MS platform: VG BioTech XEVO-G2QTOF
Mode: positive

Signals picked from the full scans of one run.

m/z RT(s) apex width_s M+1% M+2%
186.957 14 6.6e2 5 - -
146.165 42 2.1e3 3 12 -
141.960 42 6.7e2 3 - -
111.010 43 2.7e3 4 - -
129.021 43 1.3e3 4 - -
128.019 43 5.5e3 4 - -
201.975 43 1.1e3 3 - -
110.009 43 1.3e4 4 - -
223.990 43 4.5e3 3 - -
200.974 43 3.6e3 3 - -
239.967 43 9.8e2 2 - -
152.037 43 8.6e2 4 - -
151.036 44 3.9e3 4 - -
156.014 44 7.2e2 4 - -
184.960 44 7.1e2 1 14 -
198.941 44 2.4e3 3 - -
225.988 44 1.6e3 3 - -
130.017 44 1.1e3 4 - -
114.987 44 9.7e2 3 - -
312.919 44 8.2e2 1 - -
182.963 44 1.9e3 3 - -
125.986 44 2.1e3 4 - -
132.998 44 8.6e2 4 - -
143.997 44 8.0e2 3 - -
183.965 44 7.1e2 2 - -
242.000 44 8.9e2 2 - -
224.991 44 1.4e3 3 - -
153.034 44 7.9e2 2 15 -
112.006 44 2.5e3 4 - -
202.972 44 1.1e3 3 - -
263.933 44 6.8e2 2 - -
114.103 44 4.2e3 3 - -
214.917 44 8.1e2 2 - -
216.951 45 9.9e2 4 - -
131.129 45 5.5e3 7 - -
116.071 46 2.4e3 2 - -
115.087 46 8.1e2 1 - -
130.086 46 7.2e2 2 - -
133.097 46 1.1e3 1 - -
201.073 46 6.8e2 1 - -
236.908 47 8.2e2 1 - -
406.951 47 9.8e2 1 - -
320.868 47 3.0e3 2 15 43
488.792 47 7.8e2 2 - -
390.947 48 7.5e2 2 - -
292.971 48 1.0e3 2 - -
628.816 48 9.9e2 2 - -
223.025 48 8.2e2 3 - -
209.010 48 2.4e3 3 - -
376.933 48 1.6e3 2 - -
291.851 48 8.2e2 2 - -
1132.464 48 6.8e2 2 38 35
546.727 49 1.0e3 1 - -
628.691 49 9.2e2 2 - -
796.616 49 7.8e2 2 17 53
630.820 49 6.6e2 1 - -
542.732 49 8.3e3 2 - -
710.656 49 1.4e3 2 9 -
794.619 49 1.0e3 2 - -
964.545 49 9.8e2 1 - -
294.844 49 9.0e2 2 - -
628.809 49 6.7e2 1 - -
206.887 49 1.9e4 3 2 24
1048.500 49 7.1e2 1 53 -
290.848 49 2.0e4 3 4 31
122.925 49 1.1e4 3 2 -
626.693 49 1.3e3 2 14 -
878.574 49 1.1e3 1 - -
880.571 49 9.9e2 1 - -
458.771 49 6.9e3 2 6 55
544.730 49 4.6e3 2 - -
374.809 49 1.7e3 1 - -
712.655 49 9.4e2 2 - -
962.539 49 9.1e2 2 38 -
543.736 49 6.6e2 1 - -
546.732 49 1.1e3 2 - -
124.923 49 1.7e3 2 - -
586.876 50 1.9e3 1 - -
670.837 50 1.7e3 1 - -
336.991 50 9.6e2 1 - -
380.770 50 9.5e2 2 - -
601.772 50 7.8e2 1 - -
632.651 50 6.7e2 1 - -
418.954 50 4.2e3 2 12 40
292.935 50 1.1e3 1 - -
319.874 50 9.9e2 1 - -
588.876 50 8.7e2 1 - -
214.847 50 6.7e2 1 - -
334.993 50 3.5e3 2 13 -
265.924 50 1.3e3 1 - -
502.915 50 1.2e3 1 16 38
235.913 50 8.4e2 1 - -
548.696 50 6.8e2 1 - -
601.762 50 6.8e2 1 - -
231.989 50 6.8e2 1 - -
251.032 50 2.1e4 2 9 17
349.886 50 1.2e3 1 - -
189.160 50 1.2e3 4 - -
463.102 50 8.7e2 1 26 29
296.813 50 6.8e2 1 - -
181.962 50 5.5e3 1 5 16
151.951 50 1.3e3 1 - -
208.973 51 3.5e3 2 - -
214.850 51 1.3e3 2 - -
306.954 51 7.2e2 1 - -
394.029 51 1.2e3 1 - -
210.971 51 7.1e2 1 - -
390.912 51 6.7e2 1 - -
212.852 51 4.7e3 3 - -
421.041 51 6.8e2 1 - -
196.049 51 2.7e3 2 - -
435.057 51 1.0e3 1 - -
213.076 51 1.4e4 1 9 9
222.989 51 6.7e3 1 6 18
296.066 51 2.3e3 2 - -
349.230 51 1.1e3 1 - -
157.109 52 7.1e2 2 - -
175.119 52 6.1e4 2 11 1
104.107 52 8.1e3 3 7 -
158.093 52 1.7e3 2 - -
222.029 52 1.5e3 1 - -
116.070 52 1.0e3 2 - -
349.007 52 1.0e3 1 - -
243.183 52 9.5e2 1 - -
185.033 52 4.2e3 2 - -
133.060 52 8.4e2 2 - -
174.896 52 2.5e3 2 - -
130.050 52 1.3e4 2 7 1
147.076 52 7.5e3 2 8 -
184.074 52 1.3e3 2 - -
310.828 52 1.2e3 2 - -
275.847 52 7.7e2 2 - -
189.135 52 9.1e2 2 - -
139.915 52 9.0e2 1 - -
446.759 52 8.1e2 0 - -
258.111 52 2.2e3 2 16 -
252.975 53 1.2e3 2 - -
148.060 54 2.3e3 4 8 -
214.059 54 8.5e2 2 - -
176.104 54 7.0e2 3 - -
215.019 54 7.4e2 1 - -
159.077 54 1.2e3 2 - -
271.977 56 1.6e3 1 10 -
467.033 57 1.0e3 1 19 -
234.020 57 1.7e4 2 8 13
429.076 57 2.7e3 1 18 15
312.128 57 8.5e2 1 - -
342.134 57 1.7e3 2 15 -
370.175 57 7.2e2 2 - -
196.064 57 4.0e4 3 10 6
343.118 57 1.2e3 3 - -
391.121 57 1.0e4 2 19 12
311.128 57 9.2e3 2 - -
343.123 58 1.2e3 1 19 -
313.127 58 7.9e2 2 - -
382.038 58 8.8e2 2 - -
553.153 58 2.0e3 2 - -
116.071 58 1.1e4 3 7 -
312.132 58 1.4e3 2 - -
553.116 58 1.1e3 1 - -
197.049 58 1.1e3 2 - -
358.099 58 8.8e3 3 18 11
244.094 58 7.5e2 1 - -
476.013 58 2.4e3 3 - -
344.083 58 1.7e3 2 - -
177.040 58 1.1e3 3 - -
327.125 58 8.1e2 1 - -
182.031 59 1.4e3 2 - -
407.112 59 1.1e3 1 - -
141.018 59 1.1e3 3 - -
612.167 59 8.0e2 3 - -
397.057 59 7.3e2 2 - -
381.080 59 2.7e3 4 18 -
212.059 59 2.4e3 3 - -
396.055 59 4.4e3 3 - -
332.134 59 9.6e2 2 - -
398.050 59 8.5e2 2 - -
196.046 59 5.1e3 3 - -
263.017 59 1.2e3 4 11 -
513.966 59 9.6e2 4 - -
198.044 59 8.1e2 3 - -
344.082 60 7.6e2 1 - -
182.033 60 7.8e2 1 - -
118.086 61 1.3e3 4 - -
381.077 61 1.3e3 1 - -
309.094 61 1.2e3 8 - -
346.048 62 1.0e3 4 - -
179.049 63 9.6e2 9 - -
263.017 65 8.1e2 2 - -
175.023 68 7.0e2 1 - -
212.061 72 6.9e2 1 - -
196.060 72 7.0e2 1 - -
179.047 73 7.3e2 1 - -
309.095 73 7.7e2 3 - -
179.051 73 6.8e2 2 - -
196.063 73 7.5e2 1 - -
175.120 77 1.1e3 9 - -
158.962 77 7.2e2 2 - -
118.086 79 1.7e3 4 - -
212.060 79 2.1e3 4 12 -
